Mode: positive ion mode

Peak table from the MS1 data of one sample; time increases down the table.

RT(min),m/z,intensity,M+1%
11.77,184.987,2.9e1,-
11.78,113.965,4.3e1,-
11.78,1103.062,2.1e1,92
11.78,504.268,2.0e1,-
11.79,143.962,2.6e1,-
11.81,1102.824,2.8e1,-
11.81,478.298,2.5e1,-
11.81,306.275,2.4e1,-
11.81,1470.061,1.3e1,85
11.81,111.520,2.8e1,-
11.81,1102.785,2.0e1,-
11.81,1102.532,1.7e1,-
11.82,545.373,4.2e1,39
11.82,112.517,1.8e1,-
11.84,142.988,1.4e1,-
11.86,748.531,2.4e1,-
11.89,498.365,3.4e1,-
11.90,471.249,7.2e1,28
11.90,465.258,2.4e1,-
11.91,337.273,1.6e1,-
11.91,561.183,1.5e1,36
11.91,940.483,1.4e1,-
11.91,117.057,1.4e1,-
11.92,336.259,7.7e1,-
11.92,158.961,4.7e1,-
11.92,529.246,2.7e1,-
11.92,530.234,1.7e1,-
11.93,261.221,4.3e1,-
11.93,487.152,2.1e1,-
11.93,154.997,2.0e1,-
11.93,279.107,1.5e1,-
11.93,661.471,1.4e1,-
11.94,660.481,3.5e1,-
11.95,261.226,5.7e1,-
11.97,154.989,1.6e1,-
11.97,128.949,2.3e1,-
11.98,586.455,1.8e1,-
11.99,578.386,1.9e1,-
12.00,556.428,4.4e1,-
12.00,545.380,4.4e1,-
12.00,111.519,3.2e1,-
12.01,533.359,5.5e1,-
12.01,158.965,5.2e1,12
12.01,499.398,2.0e1,-
12.02,542.424,3.9e1,-
12.02,356.152,1.9e1,-
12.03,511.379,4.3e1,-
12.03,182.980,2.8e1,-
12.04,512.402,7.0e1,-
12.04,513.414,2.7e1,-
12.04,115.966,2.7e1,-
12.04,663.377,1.4e1,-
12.05,331.282,2.7e1,-
12.05,369.164,1.4e1,-
12.06,352.309,5.4e1,-
12.07,158.962,5.6e1,-
12.07,469.385,3.8e1,-
12.07,677.356,2.1e1,-
12.07,703.391,1.9e1,-
12.07,461.294,1.9e1,-
12.08,415.304,6.2e1,-
12.08,111.520,3.5e1,-
12.08,394.339,2.4e1,-
12.08,141.961,4.6e1,-
12.08,459.322,3.3e1,-
12.08,393.311,3.1e1,-
12.10,433.236,3.2e1,-
12.11,381.337,5.8e1,-
12.11,128.952,1.8e1,-
12.12,139.989,5.2e1,-
12.12,142.992,1.9e1,-
12.13,141.966,4.8e1,-
12.13,907.571,2.6e1,-
12.13,113.015,2.4e1,-
12.13,140.994,2.4e1,-
12.13,664.454,1.8e1,39
12.13,349.296,5.3e1,-
12.13,476.277,2.0e1,-
12.13,112.517,1.9e1,-
12.13,482.413,1.4e1,-
12.14,184.984,3.6e1,-
12.15,510.206,2.1e1,-
12.16,158.005,1.4e1,-
12.17,371.282,5.4e1,-
12.17,161.091,1.7e1,-
12.18,580.301,5.0e1,-
12.18,598.282,4.7e1,-
12.18,481.319,2.6e1,-
12.18,949.622,2.1e1,-
12.18,577.399,1.6e1,-
12.19,597.291,7.1e1,-
12.19,478.318,2.4e1,-
12.19,305.275,2.1e1,-
12.19,503.263,2.0e1,-
12.19,524.295,6.4e1,-
12.19,275.627,2.6e1,50
12.20,518.319,6.1e1,-
12.20,349.292,5.7e1,-
12.20,532.383,4.6e1,-
12.20,595.249,3.4e1,-
12.20,525.291,3.3e1,-
12.20,513.300,2.6e1,-
12.20,113.016,2.2e1,-
12.20,161.095,1.6e1,-
12.21,296.142,2.9e1,-
12.22,298.139,2.1e1,-
12.24,488.353,4.0e1,-
12.24,141.957,3.0e1,-
12.24,113.965,3.8e1,-
12.24,449.286,2.0e1,-
12.24,516.381,1.9e1,-
12.25,444.325,2.1e1,-
12.25,458.355,1.8e1,-
12.26,412.210,3.5e1,-
12.26,327.253,1.8e1,-
12.26,145.953,1.7e1,-
12.26,352.315,1.6e1,-
12.26,130.966,1.4e1,-
12.27,472.357,3.7e1,-
12.27,424.362,1.5e1,-
12.28,277.215,5.1e1,-
12.28,158.001,1.8e1,-
12.28,337.280,1.6e1,-
12.29,433.236,4.6e1,-
12.30,113.013,2.0e1,-
12.30,112.519,1.8e1,-
12.30,410.339,1.9e1,-
12.34,496.333,4.2e1,-
12.34,350.309,2.1e1,-
12.35,142.994,1.5e1,-
12.35,139.987,4.9e1,-
12.36,241.885,2.0e1,-
12.37,158.961,4.4e1,-
12.37,184.987,3.9e1,-
12.37,113.016,2.1e1,-
12.37,410.341,1.9e1,-
12.38,415.302,3.0e1,-
12.38,415.220,2.0e1,-
12.38,130.970,1.4e1,-
12.39,113.967,3.0e1,-
12.40,112.514,2.5e1,-
12.41,489.251,2.7e1,-
12.41,529.249,1.8e1,-
12.41,145.957,1.8e1,-
12.42,507.261,3.2e1,-
12.42,115.967,2.8e1,-
12.42,165.982,2.0e1,-
12.42,394.342,1.6e1,-
12.46,128.952,1.9e1,-
12.46,139.990,5.7e1,-
12.48,158.963,4.4e1,-
12.48,496.342,1.4e1,-
12.49,433.238,2.0e1,-
12.49,100.014,1.5e1,-
12.50,184.985,3.7e1,-
12.50,534.357,1.7e1,-
12.51,141.962,4.0e1,-
12.52,561.381,1.8e1,-
12.52,263.232,3.1e1,-
12.52,243.885,1.7e1,-
12.54,113.016,2.6e1,-
12.54,468.387,2.5e1,-
12.55,556.440,4.5e1,-
12.55,289.640,2.1e1,-
12.56,101.071,1.7e1,-
12.56,165.989,1.5e1,-
12.57,110.018,3.5e1,-
12.57,182.969,3.0e1,-
12.59,113.963,3.4e1,-
12.59,561.390,1.8e1,-
12.62,149.024,6.4e1,-
12.62,139.986,5.3e1,-
12.63,158.003,1.7e1,-
12.63,512.414,5.3e1,-
12.64,517.368,3.7e1,-
12.64,548.358,1.8e1,-
12.64,518.387,1.4e1,-
12.65,115.965,3.4e1,-
12.66,100.010,1.8e1,-
12.66,243.890,1.7e1,-
12.67,223.990,1.9e1,-
12.68,141.961,3.6e1,-
12.68,563.275,1.4e1,-
12.68,140.994,3.3e1,-
12.68,101.071,1.5e1,-
12.69,115.966,2.6e1,-
12.69,430.324,2.2e1,-
12.70,143.960,3.7e1,-
12.70,407.329,2.6e1,-
12.70,137.964,1.4e1,-
12.72,546.319,6.5e1,-
12.72,512.421,2.7e1,-
12.72,482.402,1.5e1,-
12.73,580.318,3.0e1,-
12.73,451.357,2.8e1,-
12.75,429.318,7.1e1,-
12.76,407.339,3.3e1,-
12.76,452.387,3.2e1,-
12.76,589.374,3.1e1,-
12.76,186.966,2.5e1,-
